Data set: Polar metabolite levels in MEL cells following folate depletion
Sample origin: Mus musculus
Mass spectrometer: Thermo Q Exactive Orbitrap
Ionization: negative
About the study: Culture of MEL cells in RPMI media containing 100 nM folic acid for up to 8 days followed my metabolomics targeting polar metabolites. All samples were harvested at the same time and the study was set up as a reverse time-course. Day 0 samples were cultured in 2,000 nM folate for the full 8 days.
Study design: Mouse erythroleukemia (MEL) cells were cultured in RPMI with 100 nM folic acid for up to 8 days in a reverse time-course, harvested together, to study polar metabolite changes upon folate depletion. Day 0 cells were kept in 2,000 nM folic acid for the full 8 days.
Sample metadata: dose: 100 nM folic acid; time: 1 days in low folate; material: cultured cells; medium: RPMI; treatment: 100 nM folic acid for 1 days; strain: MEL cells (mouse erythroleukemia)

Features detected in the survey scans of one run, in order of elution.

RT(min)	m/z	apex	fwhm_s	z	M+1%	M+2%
7.51	281.016	7.3e4	25	-	-	-
7.51	87.045	6.0e4	64	-	-	-
7.51	284.268	5.7e4	53	-	-	-
7.51	156.943	4.7e4	14	-	-	-
7.51	168.955	4.3e4	16	-	-	-
7.51	455.099	4.3e4	9	-	-	-
7.51	115.063	4.2e4	14	-	-	-
7.51	274.021	4.0e4	9	-	-	-
7.51	400.075	3.6e4	11	-	-	-
7.55	152.981	2.6e5	74	-	-	-
7.55	230.079	1.1e5	14	-	-	-
7.55	138.942	6.5e4	62	-	-	-
7.55	228.052	6.1e4	18	-	-	-
7.55	215.013	5.9e4	18	-	-	-
7.55	112.004	5.3e4	30	-	-	-
7.55	221.155	4.8e4	58	-	-	-
7.55	166.997	4.5e4	28	-	-	-
7.55	93.035	2.9e4	11	-	-	-
7.55	188.021	2.8e4	9	-	-	-
7.59	137.987	5.5e4	14	-	-	-
7.59	185.082	4.1e4	14	-	-	-
7.59	233.155	4.0e4	14	-	-	-
7.59	325.042	3.7e4	11	-	-	-
7.59	340.204	3.6e4	14	-	-	-
7.62	232.925	6.9e4	9	-	-	-
7.62	300.040	5.8e4	53	-	-	-
7.62	94.978	5.4e4	11	-	-	-
7.62	205.036	5.4e4	14	-	-	-
7.62	242.042	4.1e4	16	-	-	-
7.62	423.060	4.0e4	18	-	-	-
7.62	162.013	3.9e4	37	-	-	-
7.62	354.085	3.8e4	11	-	-	-
7.62	127.052	2.7e4	14	-	-	-
7.66	420.146	4.7e5	28	1	17	-
7.66	202.049	3.7e5	14	1	9	-
7.66	116.960	3.3e5	67	-	-	-
7.66	212.076	3.1e5	18	-	-	-
7.66	186.087	2.9e5	16	-	-	-
7.66	122.968	2.2e5	69	-	-	-
7.66	372.972	1.9e5	74	-	-	-
